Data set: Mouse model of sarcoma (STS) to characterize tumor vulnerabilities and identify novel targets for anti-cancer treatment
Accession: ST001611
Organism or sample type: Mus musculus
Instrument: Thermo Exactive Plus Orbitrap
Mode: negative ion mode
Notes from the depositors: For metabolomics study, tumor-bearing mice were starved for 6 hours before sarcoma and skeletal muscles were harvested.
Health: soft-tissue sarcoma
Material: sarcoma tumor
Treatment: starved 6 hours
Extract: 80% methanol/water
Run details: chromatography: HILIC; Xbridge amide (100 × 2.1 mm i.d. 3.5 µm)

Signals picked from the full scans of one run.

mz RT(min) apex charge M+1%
101.024 1.40 4.1e4 - -
176.984 1.40 3.0e4 - -
215.010 1.40 2.7e4 - -
157.087 1.40 1.1e4 - -
249.150 1.43 1.6e4 - -
241.217 1.45 2.8e4 - -
241.574 1.45 2.5e4 - -
489.277 1.48 2.2e5 1 34
321.044 1.48 2.0e5 1 23
279.164 1.48 1.2e5 - -
315.137 1.48 1.1e5 - -
199.007 1.48 9.4e4 - -
79.955 1.48 6.8e4 - -
473.282 1.48 3.3e4 - -
173.991 1.48 2.3e4 - -
107.050 1.48 1.9e4 - -
142.051 1.48 1.2e4 - -
198.034 1.48 1.0e4 - -
665.393 1.50 3.6e5 1 49
79.956 1.50 3.2e5 - -
367.232 1.50 2.8e5 1 25
81.297 1.50 2.5e5 - -
293.180 1.50 2.4e5 1 23
77.794 1.50 2.3e5 - -
197.026 1.50 1.9e5 - -
609.331 1.50 1.8e5 1 32
679.411 1.50 1.4e5 - -
307.195 1.50 1.4e5 - -
84.801 1.50 1.2e5 - -
381.247 1.50 1.1e5 - -
239.073 1.50 9.7e4 - -
74.290 1.50 7.1e4 - -
225.058 1.50 6.8e4 - -
421.203 1.50 6.2e4 - -
79.517 1.50 6.1e4 - -
155.987 1.50 6.1e4 - -
211.042 1.50 5.8e4 - -
351.221 1.50 4.8e4 - -
81.548 1.50 3.9e4 - -
78.044 1.50 3.5e4 - -
395.247 1.50 2.9e4 - -
209.085 1.50 2.9e4 - -
170.003 1.50 2.9e4 - -
303.106 1.50 2.9e4 - -
83.022 1.50 2.0e4 - -
338.994 1.50 2.0e4 - -
645.328 1.50 1.6e4 - -
109.029 1.50 1.3e4 - -
281.122 1.52 2.0e5 1 15
112.052 1.52 2.0e5 - -
87.045 1.52 1.9e5 - -
465.304 1.52 1.5e5 - -
393.172 1.52 1.5e5 - -
407.188 1.52 1.4e5 1 24
283.111 1.52 1.2e5 1 9
501.314 1.52 1.2e5 1 34
241.072 1.52 1.2e5 - -
279.034 1.52 1.0e5 - -
269.122 1.52 8.7e4 - -
341.179 1.52 7.4e4 - -
195.015 1.52 7.2e4 - -
291.125 1.52 7.1e4 - -
379.156 1.52 6.7e4 - -
327.164 1.52 6.4e4 - -
673.361 1.52 6.2e4 - -
267.106 1.52 5.7e4 - -
659.344 1.52 5.5e4 - -
397.197 1.52 5.5e4 - -
321.153 1.52 5.4e4 - -
307.138 1.52 5.0e4 - -
351.200 1.52 4.5e4 - -
153.019 1.52 4.4e4 - -
355.195 1.52 4.2e4 - -
184.018 1.52 4.1e4 - -
335.169 1.52 3.9e4 - -
253.082 1.52 3.1e4 - -
251.129 1.52 2.0e4 - -
76.011 1.52 1.2e4 - -
213.964 1.55 3.5e5 1 9
157.123 1.55 2.1e5 - -
249.153 1.55 1.4e5 - -
79.956 1.55 7.2e4 - -
307.159 1.55 5.6e4 - -
386.237 1.55 5.2e4 - -
148.906 1.55 5.0e4 - -
289.091 1.55 4.4e4 - -
515.329 1.55 3.6e4 - -
253.089 1.55 3.4e4 - -
865.508 1.57 2.1e5 1 55
143.108 1.57 1.4e5 1 11
390.269 1.57 1.2e5 - -
362.237 1.57 9.1e4 - -
162.903 1.57 8.9e4 - -
388.253 1.57 6.8e4 - -
841.508 1.57 5.6e4 1 63
431.139 1.57 3.4e4 - -
344.154 1.57 3.1e4 - -
202.018 1.57 2.5e4 - -
236.096 1.57 1.7e4 - -
109.052 1.57 1.5e4 - -
